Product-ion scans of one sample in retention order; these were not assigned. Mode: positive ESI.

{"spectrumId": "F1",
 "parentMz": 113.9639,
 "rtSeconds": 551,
 "Mz": [90.948, 99.014, 100.006, 100.944, 102.014, 102.957, 103.954, 108.013, 109.012, 111.012, 113.963],
 "i": [32, 28, 24, 33, 23, 19, 43, 18, 23, 28, 100]}

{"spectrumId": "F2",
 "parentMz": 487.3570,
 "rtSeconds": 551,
 "Mz": [115.034, 184.952, 184.992, 208.952, 245.042, 251.048, 264.046, 270.944, 283.283, 305.162, 331.823, 338.133, 355.220, 390.117, 397.172, 447.373, 471.874, 487.357],
 "i": [7, 6, 7, 7, 6, 7, 9, 7, 6, 7, 6, 9, 6, 7, 6, 7, 8, 100]}

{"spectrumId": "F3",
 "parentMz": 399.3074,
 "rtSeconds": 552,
 "Mz": [126.984, 141.026, 161.024, 174.002, 183.059, 186.980, 198.939, 221.913, 292.904, 302.914, 304.150, 312.768, 318.875, 326.882, 346.374, 371.886, 376.459, 399.308],
 "i": [4, 4, 6, 4, 6, 5, 8, 6, 5, 5, 8, 6, 6, 6, 5, 10, 5, 100]}

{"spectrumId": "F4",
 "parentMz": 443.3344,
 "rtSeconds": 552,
 "Mz": [162.904, 222.941, 229.146, 242.855, 276.945, 278.009, 293.310, 294.979, 295.870, 298.010, 371.833, 372.827, 398.474, 400.818, 404.401, 421.766, 426.763, 443.333],
 "i": [7, 5, 5, 5, 5, 6, 5, 7, 5, 7, 7, 5, 6, 7, 5, 7, 6, 100]}

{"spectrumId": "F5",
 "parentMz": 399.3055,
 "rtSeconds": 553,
 "Mz": [124.999, 125.035, 134.922, 144.004, 246.829, 255.113, 260.861, 267.956, 271.854, 323.008, 333.046, 339.793, 348.008, 373.903, 374.882, 396.291, 397.329, 399.308],
 "i": [8, 11, 7, 6, 6, 7, 7, 11, 6, 6, 7, 6, 6, 6, 8, 7, 9, 100]}

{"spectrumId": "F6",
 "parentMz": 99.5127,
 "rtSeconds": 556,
 "Mz": [74.937, 79.001, 82.048, 87.007, 88.005, 89.004, 96.012, 97.009, 98.008],
 "i": [12, 19, 25, 45, 24, 41, 100, 42, 50]}

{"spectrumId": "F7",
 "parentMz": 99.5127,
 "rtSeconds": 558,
 "Mz": [87.005, 87.058, 96.009, 97.010],
 "i": [69, 58, 100, 61]}

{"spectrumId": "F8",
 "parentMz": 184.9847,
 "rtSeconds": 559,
 "Mz": [95.079, 102.967, 110.914, 117.962, 117.981, 126.970, 139.039, 139.986, 142.057, 143.959, 144.914, 144.984, 153.959, 159.013, 161.969, 163.963, 166.937, 178.988],
 "i": [13, 14, 13, 21, 24, 30, 10, 12, 15, 26, 12, 10, 10, 10, 100, 26, 14, 13]}

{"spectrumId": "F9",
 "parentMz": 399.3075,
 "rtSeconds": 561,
 "Mz": [115.965, 135.972, 152.947, 188.992, 219.067, 220.879, 229.896, 246.902, 274.164, 301.802, 308.159, 316.042, 319.826, 321.855, 346.833, 349.035, 365.742, 388.865],
 "i": [72, 84, 81, 91, 72, 75, 91, 69, 69, 75, 100, 69, 97, 72, 72, 81, 75, 78]}

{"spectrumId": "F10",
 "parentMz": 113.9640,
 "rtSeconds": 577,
 "Mz": [90.002, 99.008, 102.010, 107.025, 109.014, 113.962],
 "i": [67, 100, 52, 62, 58, 96]}

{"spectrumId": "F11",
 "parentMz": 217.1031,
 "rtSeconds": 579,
 "Mz": [80.937, 102.968, 129.975, 133.931, 149.090, 151.941, 151.980, 153.937, 175.089, 175.952, 176.971, 177.002, 191.995, 192.971, 196.038, 215.010, 217.106],
 "i": [10, 6, 10, 10, 8, 32, 11, 14, 8, 11, 11, 12, 10, 11, 15, 13, 100]}

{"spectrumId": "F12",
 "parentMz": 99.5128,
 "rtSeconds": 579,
 "Mz": [78.001, 86.997, 88.004, 89.002, 90.945, 96.009, 97.011],
 "i": [78, 30, 77, 20, 15, 93, 100]}

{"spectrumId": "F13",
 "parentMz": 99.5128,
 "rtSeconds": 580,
 "Mz": [74.937, 77.998, 79.003, 87.006, 88.004, 88.023, 89.002, 95.995, 96.007, 97.009],
 "i": [11, 30, 27, 100, 82, 31, 28, 31, 26, 50]}

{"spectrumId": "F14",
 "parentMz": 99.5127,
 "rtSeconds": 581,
 "Mz": [77.996, 78.998, 87.003, 88.006, 88.025, 96.010, 97.010],
 "i": [12, 17, 44, 51, 11, 24, 100]}

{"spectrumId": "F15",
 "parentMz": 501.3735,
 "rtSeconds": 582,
 "Mz": [123.021, 157.084, 158.962, 196.855, 236.785, 242.198, 269.056, 280.911, 322.325, 336.759, 342.285, 345.184, 351.216, 358.065, 448.290, 479.703, 480.998, 501.375],
 "i": [4, 3, 4, 4, 4, 4, 3, 4, 3, 4, 5, 4, 6, 3, 4, 5, 3, 100]}

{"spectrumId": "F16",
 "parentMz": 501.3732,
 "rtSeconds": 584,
 "Mz": [90.979, 99.058, 124.997, 159.952, 169.882, 189.005, 248.896, 257.053, 306.156, 306.942, 322.816, 371.847, 379.283, 413.220, 437.532, 443.529, 458.290, 501.374],
 "i": [6, 6, 8, 9, 6, 6, 6, 7, 8, 6, 6, 7, 7, 6, 7, 7, 9, 100]}

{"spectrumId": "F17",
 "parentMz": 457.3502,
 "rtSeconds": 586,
 "Mz": [174.977, 234.954, 249.123, 260.114, 260.948, 281.950, 288.932, 325.202, 332.822, 342.166, 354.003, 382.908, 386.976, 415.110, 422.328, 438.955, 455.265, 457.351],
 "i": [7, 11, 8, 9, 8, 9, 8, 9, 7, 12, 6, 6, 8, 11, 9, 8, 7, 100]}

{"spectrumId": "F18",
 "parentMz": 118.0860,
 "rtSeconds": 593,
 "Mz": [116.947, 116.971, 117.958, 117.973, 118.058, 118.086],
 "i": [8, 14, 13, 6, 6, 100]}

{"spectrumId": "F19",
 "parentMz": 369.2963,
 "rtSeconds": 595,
 "Mz": [131.003, 162.066, 182.992, 184.043, 200.896, 205.043, 219.928, 257.211, 258.840, 298.910, 303.022, 310.313, 321.932, 347.263, 367.149, 367.194, 367.327, 369.295],
 "i": [8, 7, 7, 8, 7, 12, 10, 7, 7, 7, 9, 8, 9, 8, 11, 11, 8, 100]}

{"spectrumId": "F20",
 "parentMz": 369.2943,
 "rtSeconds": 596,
 "Mz": [97.100, 200.863, 220.882, 221.026, 241.830, 266.141, 277.852, 321.008, 321.284, 324.917, 325.834, 327.206, 329.951, 333.075, 348.869, 349.196, 350.214, 367.169],
 "i": [62, 80, 80, 82, 100, 60, 55, 73, 60, 55, 55, 75, 80, 52, 57, 75, 65, 57]}

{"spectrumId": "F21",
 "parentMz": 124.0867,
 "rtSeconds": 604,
 "Mz": [107.028, 124.087],
 "i": [4, 100]}

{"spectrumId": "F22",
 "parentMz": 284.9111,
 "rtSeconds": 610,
 "Mz": [80.950, 115.962, 116.972, 171.136, 174.958, 188.879, 208.932, 210.875, 228.898, 233.902, 238.882, 240.874, 258.880, 261.889, 262.905, 263.880, 279.909, 281.906],
 "i": [54, 61, 54, 48, 43, 45, 43, 41, 48, 43, 54, 50, 48, 100, 59, 48, 79, 62]}

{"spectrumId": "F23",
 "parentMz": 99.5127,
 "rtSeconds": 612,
 "Mz": [74.940, 79.996, 87.006, 93.001, 97.009, 98.011],
 "i": [22, 23, 88, 25, 100, 29]}

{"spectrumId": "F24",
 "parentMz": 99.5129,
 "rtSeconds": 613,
 "Mz": [87.006, 88.005, 97.011],
 "i": [40, 47, 100]}

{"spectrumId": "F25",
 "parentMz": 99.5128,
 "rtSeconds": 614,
 "Mz": [87.006, 88.005, 97.011],
 "i": [29, 28, 100]}

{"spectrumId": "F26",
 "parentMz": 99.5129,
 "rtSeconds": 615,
 "Mz": [79.998, 87.003, 88.006, 89.002, 97.010, 98.003],
 "i": [16, 28, 16, 19, 100, 13]}

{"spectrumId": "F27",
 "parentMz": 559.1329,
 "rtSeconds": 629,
 "Mz": [223.061, 223.094, 241.996, 270.008, 283.049, 299.079, 301.034, 301.067, 356.075, 357.067, 371.113, 372.095, 373.099, 374.098, 457.701, 477.412, 512.804, 559.129],
 "i": [9, 3, 3, 3, 3, 4, 5, 4, 5, 6, 4, 3, 8, 4, 4, 3, 3, 100]}

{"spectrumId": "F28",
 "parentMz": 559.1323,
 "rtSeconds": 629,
 "Mz": [201.168, 223.065, 225.042, 225.067, 227.039, 235.038, 287.006, 289.138, 299.060, 314.143, 356.063, 357.070, 358.070, 371.101, 373.105, 374.096, 517.120, 559.133],
 "i": [2, 4, 3, 3, 2, 2, 2, 2, 4, 2, 3, 9, 3, 6, 9, 4, 2, 100]}

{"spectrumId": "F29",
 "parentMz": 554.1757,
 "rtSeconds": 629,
 "Mz": [207.034, 223.065, 224.061, 225.041, 226.037, 227.044, 267.001, 281.053, 285.012, 286.011, 297.081, 299.060, 355.070, 357.074, 371.099, 372.103, 373.070, 373.097],
 "i": [8, 46, 16, 34, 17, 6, 8, 15, 29, 11, 17, 40, 36, 12, 100, 29, 9, 11]}

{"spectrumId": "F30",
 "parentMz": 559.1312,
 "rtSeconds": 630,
 "Mz": [223.067, 224.063, 225.062, 227.040, 285.075, 300.066, 355.069, 357.064, 358.067, 371.109, 372.100, 373.099, 374.105, 375.100, 507.180, 514.172, 557.299, 559.131],
 "i": [4, 3, 4, 4, 3, 2, 2, 4, 3, 2, 6, 5, 3, 2, 2, 2, 2, 100]}

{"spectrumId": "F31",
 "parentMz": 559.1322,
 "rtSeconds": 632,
 "Mz": [142.028, 199.203, 201.122, 223.061, 223.087, 299.065, 355.077, 358.072, 371.100, 373.096, 404.308, 453.767, 476.781, 510.803, 533.262, 556.998, 557.272, 559.128],
 "i": [9, 9, 10, 9, 13, 8, 12, 9, 8, 29, 10, 8, 10, 9, 8, 8, 8, 100]}

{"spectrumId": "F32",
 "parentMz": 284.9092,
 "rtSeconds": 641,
 "Mz": [113.060, 117.959, 126.971, 145.037, 211.076, 216.923, 218.073, 229.897, 233.897, 235.901, 240.873, 243.121, 243.881, 251.912, 257.898, 261.894, 263.887, 279.903],
 "i": [14, 14, 14, 12, 13, 16, 12, 15, 38, 14, 20, 14, 19, 15, 14, 100, 48, 48]}

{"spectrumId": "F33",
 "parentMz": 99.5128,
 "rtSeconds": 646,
 "Mz": [78.997, 88.004, 97.010],
 "i": [25, 84, 100]}

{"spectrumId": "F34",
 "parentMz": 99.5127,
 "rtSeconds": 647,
 "Mz": [88.007, 97.011, 99.513],
 "i": [10, 79, 100]}

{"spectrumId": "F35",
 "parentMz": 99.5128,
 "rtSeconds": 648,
 "Mz": [88.006, 89.003, 97.011],
 "i": [100, 14, 75]}

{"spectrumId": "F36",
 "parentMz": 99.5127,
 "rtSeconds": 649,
 "Mz": [88.007, 97.009, 98.009, 99.513],
 "i": [60, 39, 14, 100]}

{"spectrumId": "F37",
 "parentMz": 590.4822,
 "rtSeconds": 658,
 "Mz": [252.268, 256.259, 278.829, 334.239, 335.246, 350.227, 352.246, 353.267, 355.256, 366.268, 444.790, 540.853, 572.484, 587.413, 587.555, 588.415, 588.536, 590.489],
 "i": [34, 14, 12, 77, 11, 15, 55, 31, 12, 21, 13, 18, 36, 42, 24, 24, 19, 100]}

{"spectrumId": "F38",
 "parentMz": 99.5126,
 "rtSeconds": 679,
 "Mz": [74.938, 79.001, 83.998, 88.007, 92.946, 93.002, 97.009],
 "i": [16, 44, 24, 52, 15, 23, 100]}

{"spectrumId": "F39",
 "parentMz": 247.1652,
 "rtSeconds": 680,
 "Mz": [80.946, 124.086, 125.090, 148.086, 169.986, 175.093, 188.996, 189.070, 205.097, 221.149, 235.897],
 "i": [5, 100, 9, 26, 7, 7, 10, 9, 8, 10, 10]}

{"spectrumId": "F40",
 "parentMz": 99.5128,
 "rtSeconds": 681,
 "Mz": [84.944, 88.005, 92.949, 97.011, 98.011],
 "i": [8, 44, 17, 100, 53]}

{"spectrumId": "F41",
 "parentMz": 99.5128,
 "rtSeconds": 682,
 "Mz": [79.002, 87.008, 88.003, 89.996, 97.007],
 "i": [30, 31, 17, 47, 100]}

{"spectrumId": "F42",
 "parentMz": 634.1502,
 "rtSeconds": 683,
 "Mz": [223.060, 225.046, 226.057, 252.982, 267.229, 299.067, 302.059, 356.075, 357.071, 362.032, 371.106, 373.096, 374.095, 550.467, 578.583, 631.185, 632.493, 634.152],
 "i": [7, 12, 7, 5, 7, 6, 5, 8, 5, 6, 6, 12, 13, 5, 7, 8, 11, 100]}

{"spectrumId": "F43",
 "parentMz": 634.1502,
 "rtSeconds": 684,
 "Mz": [224.062, 225.040, 227.036, 286.010, 299.076, 300.068, 301.057, 344.015, 348.252, 355.077, 356.076, 357.073, 371.096, 372.097, 373.099, 374.093, 632.485, 634.150],
 "i": [10, 5, 3, 3, 3, 3, 3, 3, 5, 3, 3, 6, 5, 11, 7, 4, 5, 100]}

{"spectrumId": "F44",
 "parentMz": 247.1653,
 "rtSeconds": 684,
 "Mz": [118.978, 124.086, 125.090, 149.006, 149.070, 189.115, 206.142, 213.135, 218.898, 231.129, 247.166],
 "i": [6, 100, 9, 11, 9, 7, 13, 10, 14, 9, 46]}

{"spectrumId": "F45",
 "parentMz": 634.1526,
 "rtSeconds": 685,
 "Mz": [192.002, 223.063, 224.060, 225.040, 227.046, 232.158, 268.998, 286.009, 301.062, 357.066, 361.023, 371.102, 373.110, 374.091, 374.110, 375.093, 608.656, 634.151],
 "i": [7, 7, 13, 9, 7, 7, 9, 10, 11, 6, 9, 7, 18, 7, 7, 9, 6, 100]}

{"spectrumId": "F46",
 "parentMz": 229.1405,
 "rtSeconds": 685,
 "Mz": [107.058, 114.969, 119.977, 123.095, 131.998, 150.095, 163.939, 177.011, 181.974, 184.889, 186.107, 186.978, 187.926, 187.958, 188.119, 190.097, 213.956, 229.140],
 "i": [13, 14, 13, 12, 7, 7, 12, 10, 11, 15, 9, 10, 11, 7, 6, 9, 9, 100]}

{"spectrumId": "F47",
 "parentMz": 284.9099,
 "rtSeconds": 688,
 "Mz": [115.967, 126.967, 216.918, 218.887, 220.871, 230.873, 233.897, 234.900, 235.891, 243.884, 251.911, 256.871, 261.895, 262.886, 279.899, 280.859, 281.898, 282.901],
 "i": [22, 14, 19, 16, 21, 19, 41, 16, 15, 40, 18, 21, 100, 19, 42, 16, 23, 18]}

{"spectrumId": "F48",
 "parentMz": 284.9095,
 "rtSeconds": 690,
 "Mz": [115.962, 118.966, 133.088, 180.972, 192.873, 200.958, 224.077, 228.898, 234.903, 241.886, 251.911, 256.894, 261.896, 262.894, 279.904, 281.904, 283.119, 283.143],
 "i": [7, 7, 7, 8, 10, 9, 10, 17, 12, 11, 16, 12, 100, 11, 25, 10, 11, 11]}

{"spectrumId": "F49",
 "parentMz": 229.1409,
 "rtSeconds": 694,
 "Mz": [108.042, 124.093, 130.082, 145.956, 163.964, 182.872, 182.895, 184.874, 186.980, 187.981, 190.093, 214.179],
 "i": [60, 55, 45, 36, 83, 28, 51, 21, 34, 100, 38, 34]}

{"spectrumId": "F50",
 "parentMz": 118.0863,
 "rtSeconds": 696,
 "Mz": [115.526, 118.086],
 "i": [8, 100]}

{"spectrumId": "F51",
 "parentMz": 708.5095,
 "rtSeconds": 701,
 "Mz": [184.892, 200.991, 299.241, 383.144, 439.200, 440.209, 454.253, 495.262, 551.321, 566.203, 607.384, 615.928, 663.456, 664.470, 702.946, 706.509, 706.801, 708.506],
 "i": [13, 12, 13, 23, 31, 16, 23, 66, 59, 12, 33, 14, 44, 36, 14, 14, 12, 100]}

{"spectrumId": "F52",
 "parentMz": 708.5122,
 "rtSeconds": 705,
 "Mz": [184.074, 294.293, 307.107, 313.280, 383.143, 384.138, 439.199, 440.218, 495.265, 523.458, 528.684, 551.324, 607.401, 608.402, 663.453, 664.464, 706.497, 708.511],
 "i": [17, 11, 14, 18, 37, 11, 36, 28, 94, 13, 14, 56, 35, 26, 65, 27, 15, 100]}

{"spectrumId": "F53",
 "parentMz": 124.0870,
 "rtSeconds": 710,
 "Mz": [116.976, 124.087],
 "i": [3, 100]}

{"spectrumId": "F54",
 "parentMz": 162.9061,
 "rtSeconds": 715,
 "Mz": [116.968, 117.981, 119.009, 136.985, 140.991, 145.948, 146.080, 148.085, 162.906],
 "i": [8, 9, 14, 9, 14, 9, 14, 13, 100]}

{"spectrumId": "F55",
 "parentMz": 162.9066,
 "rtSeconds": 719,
 "Mz": [80.949, 118.970, 123.079, 148.997, 162.910],
 "i": [8, 9, 7, 7, 100]}

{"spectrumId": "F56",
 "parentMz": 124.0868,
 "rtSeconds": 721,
 "Mz": [96.079, 124.087],
 "i": [1, 100]}

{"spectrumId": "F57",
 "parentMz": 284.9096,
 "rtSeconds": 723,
 "Mz": [115.964, 116.971, 178.878, 192.875, 210.857, 210.881, 211.216, 233.894, 235.895, 238.879, 243.880, 246.903, 251.911, 256.881, 261.895, 263.900, 279.904, 281.901],
 "i": [20, 12, 8, 11, 8, 11, 9, 19, 15, 11, 28, 10, 14, 8, 100, 21, 37, 8]}

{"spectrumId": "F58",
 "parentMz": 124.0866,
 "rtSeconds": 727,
 "Mz": [84.044, 124.086],
 "i": [2, 100]}

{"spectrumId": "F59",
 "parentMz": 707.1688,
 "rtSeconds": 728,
 "Mz": [225.059, 226.038, 227.038, 282.058, 299.058, 356.072, 360.026, 371.102, 372.098, 373.089, 447.123, 663.451, 704.068, 704.510, 704.832, 705.463, 705.573, 707.169],
 "i": [8, 5, 4, 4, 9, 6, 5, 14, 10, 5, 6, 4, 4, 5, 5, 5, 4, 100]}

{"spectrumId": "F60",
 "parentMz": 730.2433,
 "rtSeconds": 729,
 "Mz": [184.071, 184.896, 308.251, 326.906, 369.799, 448.110, 503.121, 632.471, 682.445, 685.440, 686.393, 687.432, 701.199, 725.971, 727.471, 727.971, 728.484, 730.247],
 "i": [49, 13, 9, 10, 9, 10, 10, 9, 9, 16, 11, 10, 11, 9, 100, 46, 27, 36]}

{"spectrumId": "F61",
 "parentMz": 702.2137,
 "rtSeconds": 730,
 "Mz": [207.031, 223.064, 225.043, 226.041, 285.010, 297.083, 299.064, 300.062, 355.071, 356.066, 357.069, 359.024, 371.099, 372.099, 429.091, 445.119, 446.114, 698.962],
 "i": [16, 34, 35, 14, 36, 26, 51, 19, 90, 19, 17, 43, 100, 63, 24, 35, 16, 22]}

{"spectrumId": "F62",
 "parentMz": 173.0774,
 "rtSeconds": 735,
 "Mz": [104.997, 130.059, 131.046, 135.104, 157.084, 173.076],
 "i": [8, 13, 6, 6, 10, 100]}

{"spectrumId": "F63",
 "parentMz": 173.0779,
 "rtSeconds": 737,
 "Mz": [113.097, 128.144, 130.059, 131.050, 133.932, 151.940, 156.987, 173.079],
 "i": [10, 8, 7, 5, 8, 6, 5, 100]}

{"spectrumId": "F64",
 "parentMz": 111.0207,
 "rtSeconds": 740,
 "Mz": [88.004, 89.004, 90.002, 94.001, 97.011, 98.012, 100.014, 106.015, 107.012, 109.018, 111.023],
 "i": [25, 19, 6, 6, 100, 8, 13, 29, 15, 15, 10]}

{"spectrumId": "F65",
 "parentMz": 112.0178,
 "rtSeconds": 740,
 "Mz": [81.000, 88.006, 89.002, 97.010, 98.009, 100.012, 101.009, 101.937, 106.015, 107.013, 109.019, 110.016, 112.017],
 "i": [8, 57, 8, 100, 39, 9, 13, 6, 77, 20, 13, 10, 20]}

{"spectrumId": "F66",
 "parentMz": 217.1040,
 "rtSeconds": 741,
 "Mz": [80.950, 133.932, 134.960, 135.926, 151.940, 170.923, 174.956, 176.951, 217.101],
 "i": [12, 7, 11, 6, 16, 13, 46, 16, 100]}

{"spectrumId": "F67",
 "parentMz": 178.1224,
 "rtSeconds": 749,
 "Mz": [116.975, 119.050, 137.074, 155.935, 178.120],
 "i": [10, 22, 7, 8, 100]}

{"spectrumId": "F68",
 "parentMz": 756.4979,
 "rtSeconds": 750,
 "Mz": [87.047, 117.091, 157.121, 175.132, 184.071, 247.831, 306.202, 344.899, 389.265, 467.315, 467.804, 554.363, 563.390, 706.149, 733.497, 753.996, 754.042, 756.493],
 "i": [17, 6, 6, 7, 27, 10, 7, 9, 6, 7, 12, 6, 6, 6, 7, 7, 8, 100]}

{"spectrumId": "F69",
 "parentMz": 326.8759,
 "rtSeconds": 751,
 "Mz": [158.962, 170.011, 194.139, 203.885, 228.888, 230.876, 233.901, 240.854, 243.886, 251.058, 251.910, 258.887, 261.893, 262.896, 263.888, 279.906, 281.897, 284.807],
 "i": [18, 14, 14, 13, 15, 18, 18, 15, 19, 16, 34, 17, 100, 15, 36, 74, 64, 15]}

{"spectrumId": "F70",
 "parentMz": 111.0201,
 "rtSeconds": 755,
 "Mz": [87.992, 88.003, 97.009, 98.008, 100.016, 103.052, 106.017, 109.017],
 "i": [12, 19, 100, 15, 44, 6, 52, 15]}

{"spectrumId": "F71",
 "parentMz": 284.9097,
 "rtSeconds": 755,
 "Mz": [116.971, 201.862, 210.888, 219.899, 226.900, 228.891, 230.877, 231.880, 233.851, 233.904, 234.897, 238.881, 251.911, 261.894, 262.897, 279.909, 281.902, 283.183],
 "i": [12, 11, 19, 11, 11, 15, 24, 19, 13, 44, 14, 27, 13, 100, 27, 56, 23, 12]}

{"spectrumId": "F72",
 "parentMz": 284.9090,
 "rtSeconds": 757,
 "Mz": [80.947, 90.977, 137.133, 222.887, 226.901, 228.891, 230.882, 233.901, 235.900, 238.875, 239.004, 240.807, 243.876, 245.877, 261.895, 262.896, 263.890, 279.912],
 "i": [8, 8, 7, 7, 6, 24, 13, 33, 8, 14, 7, 7, 17, 18, 100, 12, 26, 22]}

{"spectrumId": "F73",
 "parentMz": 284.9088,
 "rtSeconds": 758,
 "Mz": [90.979, 118.969, 123.121, 192.874, 210.885, 216.924, 220.869, 230.882, 233.900, 243.880, 244.884, 261.892, 262.894, 263.886, 279.864, 279.907, 280.905, 283.270],
 "i": [23, 14, 17, 13, 28, 25, 13, 29, 33, 31, 23, 100, 19, 22, 16, 70, 32, 19]}

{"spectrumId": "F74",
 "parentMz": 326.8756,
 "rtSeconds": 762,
 "Mz": [82.947, 115.962, 162.900, 162.997, 212.878, 228.892, 230.871, 243.888, 251.894, 252.915, 261.895, 262.896, 263.891, 279.896, 281.899, 284.811, 284.910, 325.157],
 "i": [12, 28, 18, 15, 13, 22, 16, 20, 16, 13, 100, 12, 24, 16, 27, 13, 24, 14]}

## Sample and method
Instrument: maXis
Study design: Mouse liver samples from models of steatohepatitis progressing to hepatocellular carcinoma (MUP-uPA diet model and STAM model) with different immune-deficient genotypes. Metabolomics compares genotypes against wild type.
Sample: run type: blank
Data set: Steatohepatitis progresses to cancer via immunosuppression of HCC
